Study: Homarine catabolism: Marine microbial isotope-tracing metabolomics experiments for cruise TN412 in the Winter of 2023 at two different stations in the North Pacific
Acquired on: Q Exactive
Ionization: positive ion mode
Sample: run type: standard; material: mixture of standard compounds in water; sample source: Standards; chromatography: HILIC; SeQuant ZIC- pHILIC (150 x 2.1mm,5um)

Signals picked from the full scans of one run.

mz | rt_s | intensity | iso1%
647.884 | 1386 | 2.8e4 | -
416.979 | 1386 | 2.7e4 | -
649.883 | 1386 | 2.4e4 | -
313.001 | 1387 | 2.0e5 | 32
114.956 | 1387 | 2.0e5 | -
94.546 | 1387 | 9.5e4 | -
126.041 | 1387 | 8.4e4 | -
308.991 | 1387 | 2.7e4 | -
502.915 | 1388 | 2.7e4 | -
177.026 | 1388 | 2.6e4 | -
503.913 | 1389 | 2.7e4 | -
74.061 | 1390 | 2.3e5 | -
157.980 | 1390 | 8.4e4 | -
284.988 | 1390 | 5.3e4 | -
130.098 | 1390 | 2.6e4 | -
141.005 | 1392 | 8.3e4 | -
156.983 | 1394 | 7.0e4 | -
314.998 | 1394 | 6.2e4 | -
270.012 | 1394 | 3.8e4 | -
139.075 | 1394 | 2.7e4 | -
98.072 | 1395 | 2.4e5 | -
216.006 | 1395 | 1.3e5 | -
83.536 | 1395 | 9.7e4 | -
240.998 | 1395 | 9.7e4 | 14
168.044 | 1395 | 7.9e4 | -
142.002 | 1395 | 7.3e4 | -
218.003 | 1395 | 5.9e4 | -
217.006 | 1395 | 5.2e4 | -
414.981 | 1395 | 4.6e4 | -
97.065 | 1395 | 2.7e4 | -
166.071 | 1395 | 2.5e4 | -
161.013 | 1395 | 2.5e4 | -
142.055 | 1396 | 1.0e5 | -
83.038 | 1396 | 9.4e4 | -
116.953 | 1396 | 3.7e4 | -
247.983 | 1398 | 2.4e4 | -
144.052 | 1399 | 2.7e4 | -
88.024 | 1400 | 4.5e4 | -
114.956 | 1401 | 1.8e5 | -
140.997 | 1401 | 1.1e5 | -
125.045 | 1401 | 9.9e4 | -
115.956 | 1401 | 3.5e4 | -
116.002 | 1404 | 2.5e5 | -
157.029 | 1404 | 7.9e4 | -
167.047 | 1404 | 6.9e4 | -
149.117 | 1404 | 2.8e4 | -
224.037 | 1404 | 2.4e4 | -
182.024 | 1404 | 7.6e4 | -
143.055 | 1405 | 4.0e4 | -
143.030 | 1406 | 2.4e5 | -
118.087 | 1407 | 1.8e5 | -
102.128 | 1407 | 3.0e4 | -
475.935 | 1408 | 2.8e4 | -
114.956 | 1409 | 2.1e5 | -
145.028 | 1409 | 5.0e4 | -
137.984 | 1409 | 2.5e4 | -
84.056 | 1411 | 1.7e5 | -
104.071 | 1411 | 1.6e5 | -
71.030 | 1412 | 6.7e4 | -
111.081 | 1412 | 2.7e4 | -
120.024 | 1413 | 6.2e4 | -
144.031 | 1413 | 4.2e4 | -
92.037 | 1414 | 4.5e4 | -
140.997 | 1415 | 1.1e5 | -
159.008 | 1415 | 4.9e4 | -
128.954 | 1415 | 2.7e4 | -
202.005 | 1416 | 2.5e4 | -
96.958 | 1416 | 5.2e4 | -
127.076 | 1416 | 2.7e4 | -
88.024 | 1417 | 3.1e4 | -
124.004 | 1417 | 2.7e4 | -
140.004 | 1418 | 2.4e5 | -
125.020 | 1419 | 1.2e5 | -
94.547 | 1422 | 5.9e4 | -
102.013 | 1422 | 3.7e4 | -
184.057 | 1422 | 3.5e4 | -
83.039 | 1423 | 4.7e4 | -
140.004 | 1425 | 2.2e5 | -
95.044 | 1425 | 1.2e5 | -
83.038 | 1425 | 9.8e4 | -
94.546 | 1425 | 8.1e4 | -
70.013 | 1425 | 2.6e4 | -
88.024 | 1427 | 4.1e4 | -
124.004 | 1428 | 3.1e4 | -
161.041 | 1428 | 3.0e4 | -
114.956 | 1429 | 2.1e5 | -
86.061 | 1429 | 1.4e5 | -
83.039 | 1429 | 5.1e4 | -
175.990 | 1429 | 3.3e4 | -
213.078 | 1429 | 2.9e4 | -
83.038 | 1430 | 9.1e4 | -
188.923 | 1430 | 6.0e4 | -
328.978 | 1430 | 3.5e4 | -
247.961 | 1430 | 2.8e4 | -
84.056 | 1431 | 2.2e5 | -
226.022 | 1431 | 7.2e4 | -
137.082 | 1431 | 6.5e4 | -
473.902 | 1431 | 3.0e4 | -
171.102 | 1431 | 2.9e4 | -
141.077 | 1431 | 2.6e4 | -
120.024 | 1432 | 7.0e4 | -
128.082 | 1432 | 6.6e4 | -
334.090 | 1432 | 2.7e4 | -
165.051 | 1433 | 3.5e4 | -
247.983 | 1433 | 2.7e4 | -
177.026 | 1433 | 2.6e4 | -
120.056 | 1433 | 2.6e4 | -
496.918 | 1433 | 2.5e4 | -
227.018 | 1434 | 8.1e4 | -
206.934 | 1434 | 4.4e4 | -
163.098 | 1434 | 3.4e4 | -
92.043 | 1434 | 3.3e4 | -
127.075 | 1434 | 3.0e4 | -
203.994 | 1434 | 3.0e4 | -
88.024 | 1435 | 4.6e4 | -
154.098 | 1435 | 2.9e4 | -
77.039 | 1436 | 1.6e5 | -
83.061 | 1437 | 2.5e5 | -
84.056 | 1437 | 2.4e5 | -
126.066 | 1437 | 8.2e4 | -
128.954 | 1437 | 3.1e4 | -
174.979 | 1437 | 2.8e4 | -
149.082 | 1437 | 2.6e4 | -
89.035 | 1437 | 2.5e4 | -
167.093 | 1437 | 2.4e4 | -
149.060 | 1437 | 2.4e4 | -
127.075 | 1438 | 3.5e4 | -
87.092 | 1439 | 2.5e5 | -
128.118 | 1439 | 1.0e5 | -
94.546 | 1439 | 8.9e4 | -
88.024 | 1439 | 5.4e4 | -
158.093 | 1439 | 2.8e4 | -
117.989 | 1441 | 4.1e4 | -
98.097 | 1442 | 2.5e4 | -
190.957 | 1443 | 2.1e5 | -
138.103 | 1443 | 2.6e4 | -
142.035 | 1443 | 2.6e4 | -
177.055 | 1443 | 2.5e4 | -
107.086 | 1444 | 2.8e4 | -
62.025 | 1444 | 2.5e4 | -
136.997 | 1444 | 7.1e4 | -
98.978 | 1444 | 4.0e4 | -
155.093 | 1444 | 3.4e4 | -
99.067 | 1445 | 2.7e4 | -
86.061 | 1446 | 1.8e5 | -
80.980 | 1446 | 3.4e4 | -
76.040 | 1447 | 1.9e5 | -
142.098 | 1447 | 6.3e4 | -
171.960 | 1447 | 5.6e4 | -
139.098 | 1447 | 4.9e4 | -
80.035 | 1447 | 3.8e4 | -
105.066 | 1447 | 3.6e4 | -
201.021 | 1447 | 3.5e4 | -
133.061 | 1447 | 3.1e4 | -
228.232 | 1447 | 3.0e4 | -
104.090 | 1447 | 2.5e4 | -
71.030 | 1448 | 9.3e4 | -
136.000 | 1448 | 6.1e4 | -
203.007 | 1448 | 3.4e4 | -
118.123 | 1448 | 2.6e4 | -
110.060 | 1448 | 2.6e4 | -
94.546 | 1449 | 8.1e4 | -
84.056 | 1450 | 2.2e5 | -
83.038 | 1450 | 1.2e5 | -
101.985 | 1450 | 6.4e4 | -
352.980 | 1450 | 2.9e4 | -
98.991 | 1450 | 2.6e4 | -
91.543 | 1451 | 1.7e5 | -
90.526 | 1451 | 1.6e5 | -
208.967 | 1451 | 7.2e4 | -
73.533 | 1451 | 5.7e4 | -
473.901 | 1451 | 2.6e4 | -
160.013 | 1452 | 1.5e5 | 18
116.989 | 1452 | 1.5e5 | -
99.532 | 1452 | 1.3e5 | -
88.024 | 1452 | 6.9e4 | -
98.978 | 1452 | 3.5e4 | -
176.026 | 1453 | 1.0e5 | -
232.114 | 1453 | 3.0e4 | -
134.999 | 1454 | 2.1e5 | -
130.933 | 1454 | 1.5e5 | -
159.016 | 1454 | 1.3e5 | -
140.997 | 1454 | 1.1e5 | -
102.034 | 1454 | 7.3e4 | -
97.008 | 1454 | 2.5e4 | -
234.116 | 1454 | 2.4e4 | -
95.019 | 1455 | 7.4e4 | -
192.954 | 1455 | 5.6e4 | -
127.075 | 1455 | 3.7e4 | -
171.102 | 1455 | 3.1e4 | -
124.097 | 1455 | 3.0e4 | -
257.962 | 1455 | 2.6e4 | -
142.061 | 1456 | 5.2e4 | -
99.041 | 1456 | 4.6e4 | -
192.990 | 1456 | 4.3e4 | -
305.962 | 1456 | 2.8e4 | -
329.965 | 1456 | 2.4e4 | -
173.993 | 1457 | 1.2e5 | -
142.996 | 1457 | 6.1e4 | -
126.092 | 1457 | 3.1e4 | -
